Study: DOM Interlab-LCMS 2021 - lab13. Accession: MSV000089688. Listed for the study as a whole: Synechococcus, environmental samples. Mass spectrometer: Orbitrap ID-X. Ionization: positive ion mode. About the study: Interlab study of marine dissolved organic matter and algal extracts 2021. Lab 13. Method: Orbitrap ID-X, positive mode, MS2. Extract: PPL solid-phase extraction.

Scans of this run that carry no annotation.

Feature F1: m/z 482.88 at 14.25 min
m/z Height
89.15 57.1
90.15 1.7
130.22 5.4
133.22 42.3
134.22 2.0
173.54 5.9
177.29 15.1
195.32 4.6
239.39 3.0
283.46 100.0
284.46 16.0
465.84 4.4
466.85 2.0
482.89 4.4

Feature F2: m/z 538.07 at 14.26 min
m/z Height
173.54 3.6
173.55 1.9
281.57 34.4
282.56 100.0
283.56 19.4
299.60 30.5
300.61 7.8
520.04 1.2
537.91 4.1
538.07 28.1

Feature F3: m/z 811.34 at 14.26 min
m/z Height
95.18 7.3
121.22 5.7
237.46 7.9
239.47 8.5
311.57 69.2
312.57 16.7
313.58 100.0
314.59 32.0
537.81 11.1
538.81 5.7
539.82 18.9
540.83 8.2
550.03 64.6
551.04 42.6

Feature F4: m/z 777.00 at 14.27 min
m/z Height
114.19 36.7
173.55 43.6
223.28 46.4
225.27 37.5
285.29 56.4
299.36 81.9
300.36 42.9
355.42 100.0
356.42 55.6
357.42 37.9
359.38 67.1
360.39 33.7
371.47 57.8
372.47 39.9

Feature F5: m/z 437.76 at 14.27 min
m/z Height
71.16 1.1
85.19 1.2
89.15 43.9
130.22 1.8
133.22 37.5
151.25 2.4
173.54 2.1
173.55 1.6
177.29 7.1
195.32 5.0
239.39 100.0
421.77 5.0
437.76 45.4
437.79 1.8

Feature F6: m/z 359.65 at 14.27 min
m/z Height
67.12 10.6
69.14 100.0
71.16 9.8
81.15 39.5
83.17 66.9
95.18 41.2
97.20 63.9
101.20 22.1
109.21 21.7
111.23 20.7
123.24 16.4
173.54 59.8
295.59 58.6
359.65 27.4

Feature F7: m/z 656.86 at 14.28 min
m/z Height
89.15 7.0
133.22 7.4
173.53 10.7
173.55 19.9
252.71 6.3
456.59 5.9
565.72 6.3
596.78 38.9
597.78 20.4
616.19 6.2
628.83 100.0
629.84 41.3
656.86 51.7
657.08 6.7

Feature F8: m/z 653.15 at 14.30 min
m/z Height
83.17 3.9
89.15 5.7
95.18 3.9
133.22 5.2
173.54 21.2
177.29 4.1
245.03 3.4
282.56 4.8
299.60 4.0
309.59 100.0
310.59 20.1
636.10 8.1
653.06 8.0
653.14 5.0

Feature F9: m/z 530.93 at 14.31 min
m/z Height
95.18 18.5
109.21 22.9
137.23 22.8
155.22 81.9
173.54 19.8
179.28 35.9
211.34 100.0
217.41 24.6
229.37 21.5
235.44 29.9
271.50 54.4
277.49 52.2
285.53 39.3
309.55 54.7

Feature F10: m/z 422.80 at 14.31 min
m/z Height
69.14 18.7
71.16 100.0
85.19 67.0
87.17 25.9
89.15 29.0
97.20 11.7
103.18 44.5
111.23 15.5
133.22 17.4
195.32 44.0
271.53 72.3
329.63 24.5
405.76 83.3
406.76 19.5

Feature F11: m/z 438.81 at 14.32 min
m/z Height
89.15 48.7
90.15 1.8
130.22 5.7
133.22 38.6
151.25 6.0
173.55 3.7
177.29 6.9
195.32 3.4
239.39 100.0
240.39 9.3
357.50 4.7
398.57 2.0
421.77 4.1
438.76 2.7

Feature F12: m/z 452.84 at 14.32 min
m/z Height
71.16 2.3
89.15 50.8
90.15 1.9
130.22 1.8
133.22 40.9
134.22 2.2
151.25 4.5
173.54 3.7
177.29 7.1
195.32 3.3
239.39 100.0
240.39 8.4
317.51 1.8
435.80 5.0

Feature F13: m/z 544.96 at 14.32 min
m/z Height
109.21 16.8
125.22 12.0
173.54 13.8
203.33 21.9
259.46 19.3
277.49 93.8
278.50 24.2
291.52 32.9
309.55 100.0
310.55 30.8
323.58 29.3
331.56 18.2
363.61 23.8
395.67 16.4

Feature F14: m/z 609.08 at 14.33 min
m/z Height
87.15 3.2
89.15 6.7
109.21 3.6
133.22 3.5
173.54 9.6
173.55 12.0
309.59 100.0
309.63 3.8
310.59 17.0
310.62 7.9
327.66 4.0
564.11 11.9
592.03 8.6
609.07 7.3

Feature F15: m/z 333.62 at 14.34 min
m/z Height
70.65 2.3
74.30 2.5
89.15 7.9
93.59 2.6
120.97 2.7
124.76 2.4
146.85 3.2
150.33 2.4
151.25 5.3
165.22 6.9
173.54 8.2
185.04 2.6
315.59 16.0
333.62 100.0

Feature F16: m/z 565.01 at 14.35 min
m/z Height
89.15 5.5
109.21 4.9
173.54 15.2
173.55 9.5
281.57 26.2
282.56 90.7
299.60 26.9
309.59 100.0
309.63 25.9
310.59 23.1
310.62 79.0
327.66 31.3
547.81 20.1
564.95 20.3

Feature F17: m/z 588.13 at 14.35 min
m/z Height
83.17 11.0
89.15 12.4
95.18 9.8
109.21 22.4
122.37 9.6
151.67 11.1
173.54 17.4
173.54 100.0
187.54 9.7
209.36 11.3
221.60 11.8
275.02 10.9
283.54 26.7
425.75 10.3

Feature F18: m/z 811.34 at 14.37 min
m/z Height
95.18 4.4
173.54 14.3
237.46 7.2
239.47 6.2
311.57 78.0
312.57 22.6
313.58 100.0
314.59 32.4
465.71 4.6
537.81 9.6
539.82 14.1
540.83 8.3
550.03 72.5
551.04 46.8

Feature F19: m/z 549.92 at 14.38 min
m/z Height
83.17 2.1
126.73 2.4
129.23 2.1
139.25 2.1
173.25 2.3
173.54 17.7
208.83 2.1
306.51 2.8
323.51 2.3
491.08 2.1
549.87 5.2
549.92 100.0
549.96 6.7
550.03 3.9

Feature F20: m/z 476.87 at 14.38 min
m/z Height
81.15 2.9
89.15 3.6
125.22 3.3
173.54 10.7
173.55 3.1
229.37 5.3
259.41 3.5
283.54 13.4
309.59 100.0
310.59 20.8
445.77 7.4
459.83 3.4
476.81 3.4
476.85 2.9

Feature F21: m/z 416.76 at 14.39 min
m/z Height
107.16 13.5
133.20 16.8
147.23 19.6
173.54 9.0
210.39 100.0
211.40 8.6
219.39 19.7
287.49 81.5
288.49 11.5
304.53 74.8
305.53 12.8
360.65 36.8
361.65 7.8
416.77 10.2

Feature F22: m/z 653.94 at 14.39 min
m/z Height
173.54 12.2
479.72 11.6
480.72 5.5
507.78 10.5
551.81 12.9
552.82 7.7
561.81 9.1
562.81 5.9
565.84 15.4
566.85 83.6
567.86 37.4
593.86 14.0
621.89 12.2
653.95 100.0

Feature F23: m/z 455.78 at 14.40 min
m/z Height
89.15 4.7
95.18 2.7
95.62 2.4
133.22 5.2
173.54 17.8
239.39 2.7
245.47 2.4
251.13 2.6
264.77 2.5
322.56 2.5
439.76 3.2
455.68 4.4
455.73 3.7
455.79 100.0

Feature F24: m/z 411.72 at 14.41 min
m/z Height
89.15 7.1
97.20 7.0
133.22 4.4
134.20 5.4
146.84 4.5
146.85 7.5
173.54 6.2
176.89 4.7
195.32 5.4
207.71 4.7
355.58 21.2
356.58 5.0
361.67 4.9
411.72 100.0

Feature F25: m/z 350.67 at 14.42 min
m/z Height
71.16 9.7
89.15 77.7
96.98 4.9
97.83 5.2
130.22 6.4
133.22 17.4
135.10 6.3
151.25 100.0
152.25 8.5
152.38 5.1
173.54 10.8
175.29 5.2
227.43 5.7
333.63 5.5

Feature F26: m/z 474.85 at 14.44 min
m/z Height
83.17 9.0
121.22 11.7
135.25 9.2
157.24 8.8
171.27 15.9
173.54 8.5
173.55 20.6
189.30 100.0
203.33 15.4
217.36 22.5
231.39 18.8
287.51 10.5
407.76 12.7
443.78 14.6

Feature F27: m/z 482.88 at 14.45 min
m/z Height
89.15 63.6
90.15 3.1
130.22 7.3
133.22 48.8
134.22 2.6
173.54 5.7
177.29 15.1
195.32 3.1
239.39 4.2
283.46 100.0
284.46 14.8
465.84 5.9
466.85 2.5
482.88 6.2

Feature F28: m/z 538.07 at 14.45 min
m/z Height
173.54 2.3
281.57 33.8
282.56 100.0
283.56 20.7
299.60 32.3
300.61 8.1
537.91 1.7
538.07 29.5

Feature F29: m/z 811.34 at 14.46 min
m/z Height
95.18 5.7
173.54 19.9
237.46 12.2
239.47 6.9
311.57 71.2
312.57 26.5
313.58 100.0
314.59 29.8
465.71 6.2
537.81 13.8
539.82 16.1
540.83 7.3
550.03 60.1
551.04 48.2

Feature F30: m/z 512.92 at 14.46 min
m/z Height
89.15 91.9
90.15 4.7
130.22 5.5
133.22 81.1
134.22 5.5
173.54 15.0
177.29 16.7
239.39 5.0
283.46 12.5
327.53 100.0
328.53 17.8
495.88 6.1
496.88 6.1
512.92 16.4

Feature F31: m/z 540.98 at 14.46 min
m/z Height
87.13 5.1
89.15 98.3
90.15 4.0
133.22 91.1
134.22 8.7
173.55 3.6
177.29 22.8
221.36 4.5
239.39 4.4
283.46 5.8
327.53 100.0
328.53 23.6
523.94 5.3
540.98 18.6

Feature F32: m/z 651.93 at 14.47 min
m/z Height
173.55 2.9
491.73 16.8
492.74 5.6
505.76 4.8
549.79 5.7
564.83 100.0
565.84 46.0
577.82 6.6
578.82 2.7
579.87 3.0
591.85 6.5
592.85 4.1
623.91 3.1
651.93 86.3

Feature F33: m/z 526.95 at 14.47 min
m/z Height
89.15 90.8
90.15 3.9
130.21 4.9
133.22 84.0
134.22 4.8
173.54 8.3
177.29 20.2
221.36 3.8
239.39 5.3
283.46 5.7
327.53 100.0
328.53 17.9
509.91 5.0
526.95 14.5

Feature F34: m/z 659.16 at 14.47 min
m/z Height
79.37 4.3
89.15 100.0
95.18 5.1
130.22 11.2
132.95 4.4
133.22 98.0
166.27 4.4
173.54 52.1
177.29 23.3
459.74 64.3
460.74 22.2
614.17 6.1
642.12 6.0
659.16 32.9

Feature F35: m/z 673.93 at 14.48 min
m/z Height
89.15 27.8
133.22 22.5
173.54 44.9
177.29 7.0
459.74 12.5
460.74 17.5
586.84 7.5
597.78 9.6
598.78 16.9
599.82 6.4
614.86 12.7
630.83 9.5
673.93 100.0
674.20 14.4

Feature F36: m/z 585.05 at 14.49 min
m/z Height
89.15 24.9
95.18 18.7
107.19 13.0
121.07 12.7
123.24 17.1
133.22 41.4
173.54 100.0
177.29 12.6
239.36 11.6
269.91 12.2
277.49 12.1
283.46 13.6
309.55 15.4
371.60 31.1

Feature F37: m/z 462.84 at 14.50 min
m/z Height
71.16 6.8
81.15 5.7
89.15 5.8
125.22 10.1
173.54 16.6
173.55 19.9
197.31 6.8
203.33 5.8
229.37 100.0
230.37 8.8
256.06 5.3
259.41 21.3
304.35 5.2
462.82 7.9

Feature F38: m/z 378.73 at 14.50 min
m/z Height
71.16 7.5
89.15 59.9
107.18 3.9
130.22 5.0
133.22 41.0
151.25 8.7
173.54 23.9
173.55 14.9
177.29 5.5
195.32 100.0
196.32 7.6
198.66 3.8
237.80 3.6
363.67 11.2

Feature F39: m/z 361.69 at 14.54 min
m/z Height
69.14 2.5
71.16 100.0
72.16 2.9
83.17 2.2
85.19 64.6
86.19 2.6
97.20 2.2
99.22 3.9
111.23 1.7
113.24 1.9
117.21 8.0
173.54 10.5
227.46 1.4
285.56 3.3

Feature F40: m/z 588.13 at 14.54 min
m/z Height
81.15 4.7
89.15 6.0
100.68 3.9
173.53 4.7
173.54 27.6
173.55 5.1
218.75 3.9
221.85 3.9
244.09 4.3
283.54 11.4
343.47 5.8
409.83 4.0
587.97 11.0
588.13 100.0

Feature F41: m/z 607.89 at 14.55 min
m/z Height
459.67 1.0
460.68 2.6
461.69 3.2
462.69 1.0
473.70 1.1
505.72 1.1
547.81 28.4
548.82 13.0
575.83 1.1
578.83 0.7
579.87 1.1
607.78 0.7
607.89 100.0
608.01 1.5

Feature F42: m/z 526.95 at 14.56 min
m/z Height
89.15 62.8
130.22 6.0
133.22 66.5
134.22 3.4
173.54 11.5
177.29 20.8
221.36 3.5
239.39 4.4
283.46 6.1
327.53 100.0
328.53 22.5
509.91 6.6
510.91 3.0
526.95 16.1

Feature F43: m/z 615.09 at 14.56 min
m/z Height
87.13 7.0
89.15 100.0
90.15 4.1
95.18 3.7
133.22 76.3
173.53 6.2
173.55 15.1
177.29 22.2
283.46 4.2
328.25 3.8
371.59 3.8
415.67 87.3
416.67 17.9
615.09 39.1

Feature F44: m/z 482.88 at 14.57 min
m/z Height
89.15 61.5
90.15 3.2
130.22 5.7
133.22 49.9
134.22 2.5
173.54 4.6
173.55 3.1
177.29 16.1
195.32 4.3
239.39 3.2
283.46 100.0
284.46 13.5
465.84 6.4
482.88 6.1

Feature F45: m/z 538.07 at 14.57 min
m/z Height
173.54 4.5
281.57 37.3
282.56 100.0
283.56 22.3
299.60 39.2
300.61 8.8
537.91 1.1
538.07 38.8

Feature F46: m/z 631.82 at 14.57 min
m/z Height
91.15 38.4
223.28 50.3
225.28 32.2
285.29 30.4
287.29 44.7
301.36 30.5
355.42 38.8
356.42 63.7
357.42 100.0
358.42 91.4
361.38 31.7
372.47 49.0
373.47 76.9
374.47 55.7

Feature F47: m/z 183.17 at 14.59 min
m/z Height
57.00 3.9
59.99 21.4
73.01 4.6
114.08 20.8
119.09 31.6
140.13 3.7
142.12 100.0
142.26 4.8
155.14 21.9
160.13 3.6
173.54 5.6
173.54 8.2
183.17 4.4
183.19 7.8

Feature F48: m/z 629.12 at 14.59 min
m/z Height
89.15 27.3
114.19 35.4
133.22 23.5
223.28 60.4
225.27 20.5
285.29 40.8
299.36 41.6
300.36 24.6
355.42 94.1
356.42 100.0
359.38 25.9
371.47 58.4
372.47 75.9
415.67 29.3

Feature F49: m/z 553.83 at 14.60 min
m/z Height
85.19 1.6
89.15 8.1
133.22 4.7
173.54 12.1
177.29 2.4
267.63 1.7
276.41 1.7
327.53 3.6
343.66 1.4
465.69 1.6
521.77 2.1
524.77 1.4
537.97 8.6
553.83 100.0

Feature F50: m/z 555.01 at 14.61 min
m/z Height
85.19 7.6
89.15 48.9
133.22 26.2
173.53 5.8
173.55 21.5
177.29 8.3
211.41 5.9
327.53 8.0
496.62 4.8
537.97 14.6
538.98 7.5
554.83 100.0
554.94 8.9
555.01 9.7

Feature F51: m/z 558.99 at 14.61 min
m/z Height
85.19 17.3
89.15 27.1
109.21 20.3
123.24 26.2
133.22 27.8
165.29 17.2
173.54 100.0
187.32 31.7
201.35 26.9
259.46 19.6
277.49 65.8
291.52 45.0
309.55 59.8
323.58 24.1

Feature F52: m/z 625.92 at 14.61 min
m/z Height
130.53 4.6
171.02 5.0
173.54 10.1
173.54 51.8
180.80 5.0
204.53 4.6
206.49 4.8
213.76 4.8
330.11 4.8
491.69 12.3
566.85 6.0
593.86 73.5
594.87 37.7
625.92 100.0

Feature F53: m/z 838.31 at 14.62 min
m/z Height
146.85 12.5
146.85 6.1
165.62 6.1
173.54 14.3
236.15 6.5
329.35 8.9
434.48 8.6
471.10 6.3
523.99 7.0
581.81 20.0
583.83 36.8
584.83 15.7
632.19 7.6
838.31 100.0

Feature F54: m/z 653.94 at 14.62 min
m/z Height
173.54 6.5
173.55 14.6
551.81 4.4
560.80 5.0
561.80 4.5
566.84 3.5
575.84 10.0
576.84 4.5
588.82 7.2
603.86 8.7
604.87 5.8
635.92 40.7
636.92 13.3
653.95 100.0

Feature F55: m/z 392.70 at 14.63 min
m/z Height
71.16 8.1
73.10 8.8
85.19 6.2
89.15 16.3
133.22 8.4
138.23 5.7
150.24 18.6
173.54 18.0
195.32 15.9
311.43 17.7
332.62 100.0
333.63 17.0
360.65 18.0
392.70 52.0

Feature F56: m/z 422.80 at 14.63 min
m/z Height
71.16 11.3
85.19 11.5
89.15 54.7
133.22 29.1
173.54 20.8
177.29 9.8
195.32 54.5
376.67 100.0
377.68 32.0
404.70 39.7
405.70 7.1
405.76 49.4
406.76 9.6
422.72 53.7

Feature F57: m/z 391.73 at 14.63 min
m/z Height
71.16 14.8
77.38 6.1
85.19 7.0
89.15 36.3
133.22 15.5
140.25 6.0
149.17 26.3
150.24 21.8
173.54 8.6
173.55 10.7
195.32 33.3
332.62 100.0
359.65 9.7
360.65 21.2

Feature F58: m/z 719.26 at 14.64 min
m/z Height
95.18 2.8
173.54 7.4
244.47 11.4
254.54 3.0
266.55 18.3
267.55 2.9
284.58 22.8
285.58 5.7
492.97 9.0
510.99 100.0
512.00 47.9
529.02 56.8
530.03 28.4
701.23 2.8

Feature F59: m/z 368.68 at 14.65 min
m/z Height
66.65 1.8
70.13 27.4
91.07 2.5
101.16 7.8
130.22 31.2
132.77 2.0
146.84 1.8
146.85 3.1
146.86 2.7
173.54 2.7
259.96 1.7
308.60 1.8
368.68 5.3
368.79 100.0

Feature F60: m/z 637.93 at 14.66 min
m/z Height
173.54 4.1
173.55 9.9
535.80 7.0
536.81 3.9
545.80 85.6
546.80 31.8
563.82 9.0
573.82 23.3
574.82 11.6
577.85 3.8
578.86 4.2
605.88 50.9
606.88 21.0
637.93 100.0

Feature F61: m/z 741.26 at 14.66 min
m/z Height
92.20 1.1
102.15 1.1
173.54 12.8
187.57 1.4
198.84 1.5
206.46 1.1
259.61 1.2
278.52 1.1
309.59 1.1
514.85 1.9
551.03 2.3
672.34 1.4
723.23 1.1
741.26 100.0

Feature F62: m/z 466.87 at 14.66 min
m/z Height
69.14 10.2
71.16 15.5
85.19 15.3
89.15 100.0
133.22 51.5
146.85 14.1
173.55 11.9
177.29 13.3
239.39 69.1
240.39 10.1
346.65 12.4
385.56 24.3
449.83 74.2
450.83 25.4

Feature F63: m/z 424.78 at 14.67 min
m/z Height
89.15 44.7
130.22 4.5
133.22 41.5
151.25 6.9
173.54 4.4
173.55 4.4
177.29 7.0
195.32 9.6
239.39 100.0
240.39 7.3
343.47 62.6
384.54 25.6
407.74 7.6
424.62 3.9

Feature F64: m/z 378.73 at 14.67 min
m/z Height
69.14 6.7
71.16 21.0
85.19 14.3
89.15 100.0
107.18 4.9
133.22 30.2
151.25 76.6
152.25 7.7
173.54 13.9
195.32 8.7
299.59 4.2
338.68 4.9
361.69 39.7
362.69 8.0

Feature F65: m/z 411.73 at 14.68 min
m/z Height
69.14 17.9
83.17 8.3
109.21 6.3
156.29 7.3
173.27 39.5
173.54 17.5
175.29 16.2
191.30 86.6
192.30 9.5
215.36 10.2
282.56 7.5
393.71 39.5
394.71 12.1
411.73 100.0

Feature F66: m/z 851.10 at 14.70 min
m/z Height
114.19 15.1
173.54 15.9
223.28 16.1
225.27 12.1
285.29 38.5
299.36 42.5
355.42 100.0
356.42 39.0
359.38 43.9
360.39 18.3
371.47 31.9
372.47 17.3
429.51 15.7
430.52 15.4

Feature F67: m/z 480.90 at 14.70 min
m/z Height
69.14 21.1
71.16 93.6
85.19 70.0
87.17 32.7
89.15 15.5
97.20 13.7
103.18 64.8
117.21 14.0
173.55 23.4
271.53 100.0
272.54 19.2
329.63 39.3
463.86 99.3
464.86 33.1

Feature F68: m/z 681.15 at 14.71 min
m/z Height
173.54 29.8
173.55 25.1
180.04 6.6
344.05 6.5
439.64 38.7
440.65 7.2
495.76 100.0
496.76 27.1
551.87 61.2
552.88 30.3
607.99 47.9
609.00 30.2
664.11 72.8
665.12 55.6

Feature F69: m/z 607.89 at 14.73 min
m/z Height
77.32 3.1
107.38 3.5
173.54 29.9
183.02 3.6
183.69 3.4
211.70 3.2
299.56 3.4
309.59 3.5
310.62 3.7
406.05 3.8
547.81 60.4
548.82 23.5
607.84 4.3
607.89 100.0

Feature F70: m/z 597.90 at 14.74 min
m/z Height
173.54 23.2
449.64 4.7
463.67 13.0
464.68 4.0
479.72 2.8
495.73 3.4
496.74 3.0
535.76 3.4
550.80 8.1
551.81 4.0
565.84 10.0
566.85 10.1
582.86 4.6
597.90 100.0

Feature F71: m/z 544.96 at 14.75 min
m/z Height
93.16 8.6
95.18 8.7
109.21 10.2
161.29 8.4
165.29 10.2
173.55 28.1
277.49 95.4
278.50 26.2
291.52 19.7
309.55 100.0
310.55 35.8
331.56 12.0
363.61 9.2
395.67 8.5

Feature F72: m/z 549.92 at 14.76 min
m/z Height
109.58 3.6
141.22 4.0
154.70 3.3
159.41 3.6
160.57 3.3
173.54 6.7
173.55 29.0
216.60 3.5
235.61 3.7
250.51 3.4
383.44 3.6
405.52 3.5
549.92 100.0
549.97 7.8

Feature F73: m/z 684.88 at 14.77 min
m/z Height
114.19 19.1
173.54 20.2
173.55 16.9
225.27 14.3
239.33 30.5
299.36 15.8
355.42 25.3
356.42 12.5
359.38 56.3
360.39 14.3
429.51 51.0
430.52 23.4
684.88 11.6
685.15 100.0

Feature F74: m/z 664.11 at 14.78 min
m/z Height
173.54 28.6
227.43 14.5
383.52 15.7
439.64 46.6
440.64 15.2
455.88 32.6
473.91 21.1
495.76 100.0
496.76 36.9
551.88 44.3
552.88 18.8
607.99 51.2
609.00 25.8
664.12 43.0

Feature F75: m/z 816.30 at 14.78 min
m/z Height
136.66 5.8
173.54 27.0
173.55 42.1
199.26 6.8
234.19 7.6
294.66 7.0
312.32 7.2
349.02 8.1
351.60 10.7
590.07 100.0
591.07 69.1
749.24 10.0
753.72 8.2
816.31 58.4

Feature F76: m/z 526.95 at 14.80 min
m/z Height
87.13 3.8
89.15 77.7
130.22 3.1
133.22 72.4
134.22 5.1
173.54 11.0
177.29 19.2
239.39 4.5
283.46 4.0
327.53 100.0
328.53 23.2
509.91 6.8
510.92 5.0
526.95 15.5

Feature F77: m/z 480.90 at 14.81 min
m/z Height
71.16 100.0
85.19 84.2
89.15 9.4
99.22 13.0
103.18 36.4
117.21 10.2
161.28 11.9
169.36 10.3
219.38 9.5
227.46 18.4
271.53 16.4
285.56 28.7
463.86 58.6
464.86 23.1

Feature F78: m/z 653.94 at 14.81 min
m/z Height
465.69 7.5
480.73 5.8
503.74 9.0
504.75 3.4
535.80 15.4
536.81 5.9
561.81 3.4
579.84 51.9
580.84 21.7
594.87 16.8
595.88 5.6
621.89 11.8
622.89 5.5
653.95 100.0

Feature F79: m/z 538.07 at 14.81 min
m/z Height
173.54 2.2
281.57 26.8
282.56 100.0
283.56 22.4
299.60 29.6
300.61 6.5
538.07 20.8

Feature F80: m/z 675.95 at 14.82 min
m/z Height
173.54 16.5
173.55 18.8
173.57 5.6
584.82 10.5
585.83 7.4
587.84 11.4
588.85 13.6
601.84 15.0
602.84 7.9
616.87 7.3
643.89 12.2
644.89 6.9
675.95 100.0
676.15 9.5

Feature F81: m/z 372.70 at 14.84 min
m/z Height
75.10 8.0
83.79 3.5
93.13 11.0
94.84 3.5
101.57 3.9
116.17 7.1
173.54 15.3
192.51 3.9
197.55 4.3
288.38 3.5
308.40 3.6
359.23 3.8
372.70 100.0
372.73 34.3

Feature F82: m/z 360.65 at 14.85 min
m/z Height
139.75 1.3
159.57 1.4
163.62 1.4
173.54 10.3
225.63 1.3
300.57 36.4
301.57 7.4
310.56 8.1
311.57 2.5
328.59 38.5
329.59 7.4
360.62 1.6
360.65 100.0
360.72 1.7

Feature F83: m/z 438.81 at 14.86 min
m/z Height
89.15 64.4
90.15 14.0
133.22 54.6
134.22 11.4
173.54 36.0
173.55 8.1
177.29 11.7
239.39 100.0
240.39 72.9
357.50 48.1
358.51 10.5
398.57 18.8
399.57 9.0
423.75 8.7

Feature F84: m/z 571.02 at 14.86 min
m/z Height
89.15 77.2
90.15 4.1
130.22 8.8
133.22 73.7
134.22 5.7
173.54 29.4
177.29 23.1
283.46 5.8
327.53 4.3
371.60 100.0
372.60 24.3
553.98 5.0
554.99 3.7
571.02 25.4

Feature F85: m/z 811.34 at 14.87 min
m/z Height
95.18 11.9
173.53 13.4
173.55 28.5
237.46 9.9
297.57 11.7
311.57 75.9
312.57 24.3
313.58 100.0
314.59 33.1
465.71 9.3
537.81 13.0
539.82 21.9
550.03 64.2
551.04 37.5

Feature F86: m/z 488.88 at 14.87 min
m/z Height
69.14 10.0
83.17 10.1
95.18 8.4
97.20 12.0
109.21 11.0
125.22 19.3
173.54 11.2
173.55 20.6
203.33 100.0
217.41 15.2
235.44 19.6
253.47 12.5
271.50 44.2
285.53 32.7

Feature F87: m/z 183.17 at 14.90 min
m/z Height
57.00 12.1
59.99 31.7
91.04 6.6
101.06 29.6
114.08 54.2
119.09 100.0
132.11 8.1
140.13 5.7
142.10 10.6
142.12 79.5
155.14 10.3
173.54 10.5
173.54 28.4
173.55 9.1

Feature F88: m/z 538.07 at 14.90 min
m/z Height
173.54 3.9
281.57 30.9
282.56 100.0
283.56 21.3
299.60 32.4
300.61 7.3
538.07 25.3

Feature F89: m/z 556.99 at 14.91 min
m/z Height
87.13 5.8
89.15 100.0
90.15 5.9
130.22 5.4
133.22 87.8
134.22 5.2
173.54 15.7
173.55 10.4
177.29 27.4
327.53 9.1
371.60 76.8
372.60 16.9
539.95 6.7
557.00 25.0

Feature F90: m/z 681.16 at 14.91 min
m/z Height
173.54 21.6
173.55 29.1
383.52 7.9
439.64 27.0
440.64 12.3
495.76 100.0
496.76 33.0
551.88 69.7
552.88 24.8
607.99 57.0
609.00 27.8
663.34 5.9
664.11 72.8
665.12 48.8

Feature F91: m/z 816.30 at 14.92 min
m/z Height
173.54 82.1
258.94 7.6
264.80 8.2
351.60 11.0
353.62 8.9
426.33 8.1
590.06 100.0
591.07 78.2
608.00 7.5
641.15 7.6
659.24 7.9
721.25 9.1
749.23 27.6
816.30 53.9
